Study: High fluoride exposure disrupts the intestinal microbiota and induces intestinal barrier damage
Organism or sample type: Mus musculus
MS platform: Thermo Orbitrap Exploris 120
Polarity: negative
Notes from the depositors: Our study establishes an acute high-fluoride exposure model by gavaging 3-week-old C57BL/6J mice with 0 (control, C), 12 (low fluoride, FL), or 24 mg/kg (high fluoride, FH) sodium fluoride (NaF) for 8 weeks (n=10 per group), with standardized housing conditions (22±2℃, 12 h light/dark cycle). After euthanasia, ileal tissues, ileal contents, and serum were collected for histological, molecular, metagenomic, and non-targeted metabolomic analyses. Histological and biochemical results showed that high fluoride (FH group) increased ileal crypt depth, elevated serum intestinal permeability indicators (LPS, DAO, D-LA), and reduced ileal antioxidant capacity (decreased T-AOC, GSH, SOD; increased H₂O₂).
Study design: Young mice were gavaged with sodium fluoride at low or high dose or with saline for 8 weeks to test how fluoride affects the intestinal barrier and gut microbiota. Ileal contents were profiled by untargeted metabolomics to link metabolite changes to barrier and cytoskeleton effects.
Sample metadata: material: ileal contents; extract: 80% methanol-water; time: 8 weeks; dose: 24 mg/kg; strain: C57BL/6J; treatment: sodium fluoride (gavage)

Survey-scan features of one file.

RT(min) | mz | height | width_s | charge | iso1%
4.68 | 446.256 | 4.3e5 | 3 | - | -
4.68 | 363.017 | 4.2e5 | 6 | - | -
4.69 | 90.842 | 1.0e6 | 2 | - | -
4.69 | 837.547 | 8.5e5 | 3 | - | -
4.69 | 836.536 | 5.2e5 | 3 | - | -
4.70 | 501.262 | 3.0e6 | 4 | 2 | 57
4.70 | 117.928 | 3.0e6 | 14 | - | -
4.70 | 906.573 | 2.1e6 | 4 | 1 | 66
4.70 | 470.275 | 2.0e6 | 4 | - | -
4.70 | 909.044 | 1.5e6 | 3 | 1 | 69
4.70 | 113.322 | 9.6e5 | 3 | - | -
4.70 | 412.137 | 8.6e5 | 3 | - | -
4.70 | 523.221 | 7.5e5 | 4 | - | -
4.70 | 409.189 | 5.8e5 | 6 | - | -
4.70 | 501.286 | 5.5e5 | 4 | - | -
4.70 | 497.312 | 5.1e5 | 2 | - | -
4.70 | 469.279 | 4.8e5 | 3 | - | -
4.70 | 809.520 | 1.2e6 | 2 | 1 | 60
4.70 | 933.499 | 1.2e6 | 3 | 1 | 67
4.70 | 696.904 | 8.1e5 | 4 | 2 | 93
4.70 | 129.019 | 7.0e5 | 21 | - | -
4.70 | 536.297 | 5.7e5 | 2 | - | -
4.71 | 554.315 | 2.7e6 | 6 | - | -
4.71 | 427.142 | 7.9e5 | 2 | - | -
4.71 | 831.560 | 7.0e5 | 3 | 1 | 53
4.71 | 735.503 | 5.8e5 | 2 | - | -
4.71 | 492.762 | 1.2e6 | 3 | 2 | 56
4.71 | 503.173 | 6.0e5 | 1 | - | -
4.71 | 439.225 | 5.8e5 | 2 | - | -
4.71 | 529.283 | 5.6e5 | 6 | - | -
4.71 | 752.869 | 5.3e5 | 3 | - | -
4.71 | 557.205 | 4.6e5 | 1 | - | -
4.71 | 753.872 | 4.4e5 | 2 | - | -
4.71 | 634.305 | 4.3e5 | 3 | - | -
4.72 | 947.476 | 1.9e6 | 3 | 1 | 58
4.72 | 520.363 | 1.3e6 | 2 | 1 | 32
4.72 | 88.384 | 5.3e5 | 3 | - | -
4.72 | 521.184 | 4.3e5 | 2 | - | -
4.72 | 106.391 | 3.9e5 | 1 | - | -
4.72 | 445.153 | 3.7e5 | 1 | - | -
